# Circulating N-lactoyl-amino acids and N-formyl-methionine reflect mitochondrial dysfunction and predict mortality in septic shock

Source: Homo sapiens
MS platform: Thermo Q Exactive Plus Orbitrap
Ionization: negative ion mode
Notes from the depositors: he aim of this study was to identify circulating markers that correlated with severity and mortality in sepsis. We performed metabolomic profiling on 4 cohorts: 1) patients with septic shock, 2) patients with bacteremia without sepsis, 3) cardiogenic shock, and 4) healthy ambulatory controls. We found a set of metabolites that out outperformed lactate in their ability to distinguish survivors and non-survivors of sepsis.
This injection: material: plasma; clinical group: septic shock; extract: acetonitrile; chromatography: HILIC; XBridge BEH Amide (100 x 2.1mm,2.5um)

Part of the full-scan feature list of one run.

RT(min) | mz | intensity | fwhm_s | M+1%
8.69 | 155.002 | 9.2e5 | 77 | -
8.69 | 191.011 | 7.9e4 | 27 | -
8.95 | 465.991 | 4.5e4 | 56 | -
8.97 | 463.954 | 1.3e5 | 63 | -
8.97 | 209.030 | 1.0e5 | 105 | -
8.97 | 273.891 | 5.0e4 | 73 | -
8.97 | 191.032 | 4.2e4 | 57 | -
9.02 | 342.000 | 6.7e5 | 56 | -
9.02 | 294.994 | 1.3e5 | 66 | -
9.02 | 461.965 | 5.0e4 | 74 | -
9.04 | 425.999 | 1.5e5 | 61 | 15
9.08 | 116.929 | 6.4e5 | 127 | -
9.08 | 165.019 | 4.7e4 | 437 | -
9.10 | 191.029 | 1.0e5 | 86 | -
9.10 | 344.017 | 8.1e4 | 60 | -
9.10 | 191.107 | 6.3e4 | 8 | -
9.10 | 344.013 | 5.8e4 | 65 | -
9.12 | 343.004 | 7.3e4 | 54 | -
9.12 | 508.001 | 6.0e4 | 65 | 20
9.12 | 118.952 | 5.1e4 | 232 | -
9.14 | 191.109 | 5.2e4 | 13 | -
9.14 | 300.005 | 4.8e4 | 57 | -
9.17 | 343.979 | 6.7e4 | 34 | -
9.19 | 200.987 | 1.5e5 | 144 | 10
9.21 | 83.025 | 5.5e5 | 170 | -
9.21 | 91.030 | 1.7e5 | 5 | -
9.23 | 190.036 | 2.3e5 | 86 | 8
9.25 | 194.947 | 8.7e4 | 312 | -
9.27 | 190.933 | 6.1e4 | 13 | -
9.27 | 485.936 | 5.8e4 | 69 | -
9.27 | 176.936 | 4.4e4 | 359 | -
9.30 | 91.030 | 1.8e5 | 8 | -
9.30 | 112.012 | 6.2e4 | 88 | -
9.53 | 191.013 | 7.7e4 | 10 | -
9.75 | 191.013 | 5.9e4 | 12 | -
9.86 | 91.030 | 1.6e5 | 39 | -
10.08 | 191.011 | 5.3e4 | 24 | -
10.34 | 178.973 | 5.0e5 | 214 | -
10.43 | 122.025 | 9.4e4 | 12 | -
10.45 | 117.056 | 6.0e4 | 515 | -
